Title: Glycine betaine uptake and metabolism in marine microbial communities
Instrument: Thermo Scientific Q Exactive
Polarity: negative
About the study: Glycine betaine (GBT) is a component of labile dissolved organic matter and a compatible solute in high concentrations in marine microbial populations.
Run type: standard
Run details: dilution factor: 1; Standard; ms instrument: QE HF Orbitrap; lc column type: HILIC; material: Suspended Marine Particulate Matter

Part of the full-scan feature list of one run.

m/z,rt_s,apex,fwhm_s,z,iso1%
148.051,341,1.9e5,25,-,-
186.078,341,1.7e5,19,-,-
110.035,341,1.4e5,12,-,-
239.140,342,9.7e4,13,-,-
215.074,344,1.5e5,15,-,-
61.003,345,2.8e5,8,-,-
120.056,345,2.7e5,17,-,-
107.024,345,1.2e5,18,-,-
133.051,346,1.9e5,13,-,-
213.073,346,1.6e5,6,-,-
61.027,347,3.5e5,43,-,-
101.023,347,1.3e5,8,-,-
60.967,348,5.6e5,8,-,-
172.007,348,2.4e5,17,-,-
129.055,348,1.3e5,18,-,-
68.013,349,2.2e5,39,-,-
136.051,349,1.7e5,7,-,-
131.035,349,1.4e5,10,-,-
158.007,351,1.5e5,43,-,-
118.926,351,1.1e5,16,-,-
246.930,351,8.6e4,6,-,-
239.140,352,1.5e5,30,-,-
61.009,354,2.0e5,9,-,-
228.039,354,1.7e5,14,-,-
140.965,354,1.0e5,11,-,-
228.035,355,2.1e5,14,-,-
95.983,355,2.0e5,32,-,-
60.870,356,5.3e5,8,-,-
60.974,356,2.2e5,10,-,-
71.013,356,1.6e5,9,-,-
180.989,357,9.1e4,8,-,-
183.974,359,6.0e5,24,-,-
281.249,361,1.1e5,8,-,-
246.930,361,1.1e5,13,-,-
145.051,362,5.5e5,6,-,-
60.978,362,2.1e5,33,-,-
111.019,362,1.7e5,35,-,-
63.999,362,1.4e5,9,-,-
91.029,363,4.8e5,6,-,-
65.013,363,3.7e5,6,-,-
82.040,363,3.6e5,7,-,-
105.045,363,2.9e5,6,-,-
92.024,363,2.7e5,13,-,-
123.055,363,2.6e5,7,-,-
136.051,363,2.2e5,4,-,-
124.051,363,1.5e5,5,-,-
114.019,363,1.4e5,6,-,-
213.073,364,1.6e5,19,-,-
120.056,365,4.0e5,6,-,-
171.067,365,3.1e5,6,-,-
121.051,365,2.9e5,6,-,-
159.067,365,2.3e5,6,-,-
157.051,365,2.1e5,6,-,-
110.035,365,1.5e5,6,-,-
166.957,365,7.3e4,6,-,-
228.036,366,2.1e5,11,-,-
146.965,368,9.8e4,5,-,-
138.019,368,9.1e4,5,-,-
88.003,369,1.8e5,14,-,-
227.202,369,1.7e5,62,-,-
210.059,369,1.3e5,13,-,-
61.027,369,3.6e5,12,-,-
171.102,369,1.1e5,13,-,-
143.070,370,1.2e5,16,-,-
133.051,372,1.7e5,6,-,-
87.008,372,1.5e5,36,-,-
180.989,374,1.3e5,5,-,-
101.023,374,8.4e4,9,-,-
61.027,375,3.2e5,25,-,-
136.039,375,2.1e5,20,-,-
280.983,375,1.5e5,5,-,-
214.080,375,1.2e5,16,-,-
281.998,375,9.4e4,9,-,-
134.035,379,4.3e5,6,-,-
228.032,380,1.8e5,66,-,-
60.967,381,3.9e5,15,-,-
61.010,381,1.7e5,20,-,-
60.980,382,2.0e5,14,-,-
101.023,382,1.3e5,12,-,-
61.998,383,2.2e5,18,-,-
118.926,383,1.1e5,9,-,-
95.024,385,9.5e4,6,-,-
60.978,386,3.1e5,7,-,-
157.015,387,3.1e5,34,-,-
143.070,387,1.1e5,8,-,-
76.969,388,1.7e5,53,-,-
96.008,388,1.6e5,13,-,-
100.039,388,1.1e5,10,-,-
102.055,389,1.5e5,6,-,-
336.328,389,1.3e5,13,-,-
157.123,390,6.3e5,163,-,-
228.932,390,2.6e5,58,-,-
237.124,391,5.1e5,159,-,-
63.999,391,1.4e5,8,-,-
88.003,391,1.4e5,53,-,-
122.967,392,2.0e5,14,-,-
91.029,393,6.6e5,5,-,-
145.051,393,6.4e5,7,-,-
82.040,393,5.9e5,4,-,-
65.013,393,5.5e5,13,-,-
